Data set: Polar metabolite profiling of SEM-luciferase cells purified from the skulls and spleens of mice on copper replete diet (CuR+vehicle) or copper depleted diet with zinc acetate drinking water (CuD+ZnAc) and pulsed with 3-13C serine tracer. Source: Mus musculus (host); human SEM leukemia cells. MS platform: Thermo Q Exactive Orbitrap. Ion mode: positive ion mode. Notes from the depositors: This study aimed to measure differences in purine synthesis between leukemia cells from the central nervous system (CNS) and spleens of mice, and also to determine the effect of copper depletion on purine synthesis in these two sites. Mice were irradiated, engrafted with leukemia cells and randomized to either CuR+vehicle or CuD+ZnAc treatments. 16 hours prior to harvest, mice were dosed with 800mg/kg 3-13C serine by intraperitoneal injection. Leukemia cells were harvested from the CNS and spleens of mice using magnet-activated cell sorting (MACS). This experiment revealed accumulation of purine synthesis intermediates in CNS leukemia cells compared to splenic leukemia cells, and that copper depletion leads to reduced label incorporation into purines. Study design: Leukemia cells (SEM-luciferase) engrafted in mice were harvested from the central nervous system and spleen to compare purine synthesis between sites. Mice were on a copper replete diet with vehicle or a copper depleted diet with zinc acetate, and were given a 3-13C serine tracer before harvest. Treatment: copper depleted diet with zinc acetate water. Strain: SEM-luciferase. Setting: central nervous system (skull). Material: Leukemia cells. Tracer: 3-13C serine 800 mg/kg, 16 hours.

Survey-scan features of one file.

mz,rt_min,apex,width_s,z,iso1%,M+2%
208.152,2.69,3.5e5,15,-,-,-
158.096,2.69,2.1e5,17,-,-,-
250.982,2.71,2.6e5,9,-,-,-
824.620,2.71,2.3e5,11,-,-,-
395.377,2.72,5.0e5,28,-,-,-
162.058,2.72,2.7e5,16,-,-,-
577.380,2.72,2.2e5,21,-,-,-
87.734,2.74,2.7e5,15,-,-,-
186.148,2.74,2.4e5,17,-,-,-
371.173,2.74,2.1e5,9,-,-,-
81.505,2.74,2.1e5,19,-,-,-
488.859,2.76,5.8e5,13,-,-,-
87.623,2.76,5.3e5,63,-,-,-
304.200,2.76,4.0e5,39,-,-,-
665.430,2.76,2.6e5,26,-,-,-
230.243,2.76,1.9e5,8,-,-,-
158.117,2.76,1.8e5,9,-,-,-
170.092,2.78,1.2e6,11,-,-,-
112.086,2.78,1.1e6,5,-,-,-
900.831,2.78,7.7e5,11,1,49,-
154.049,2.78,3.8e5,10,-,-,-
207.015,2.78,3.3e5,62,-,-,-
155.081,2.78,3.2e5,13,-,-,-
119.085,2.78,2.8e5,33,-,-,-
256.221,2.78,2.6e5,16,-,-,-
692.525,2.78,2.5e5,16,-,-,-
458.280,2.78,2.5e5,17,-,-,-
518.223,2.78,2.2e5,8,-,-,-
156.101,2.78,1.9e5,14,-,-,-
148.042,2.80,3.4e5,15,-,-,-
344.165,2.80,2.3e5,17,-,-,-
87.286,2.80,2.1e5,13,-,-,-
153.065,2.82,1.1e6,11,-,-,-
244.148,2.82,4.1e5,19,-,-,-
916.806,2.82,2.9e5,9,-,-,-
800.583,2.82,2.3e5,17,-,-,-
498.849,2.84,5.9e5,19,-,-,-
905.866,2.84,4.5e5,15,-,-,-
254.153,2.84,3.8e5,18,-,-,-
764.567,2.84,3.4e5,48,-,-,-
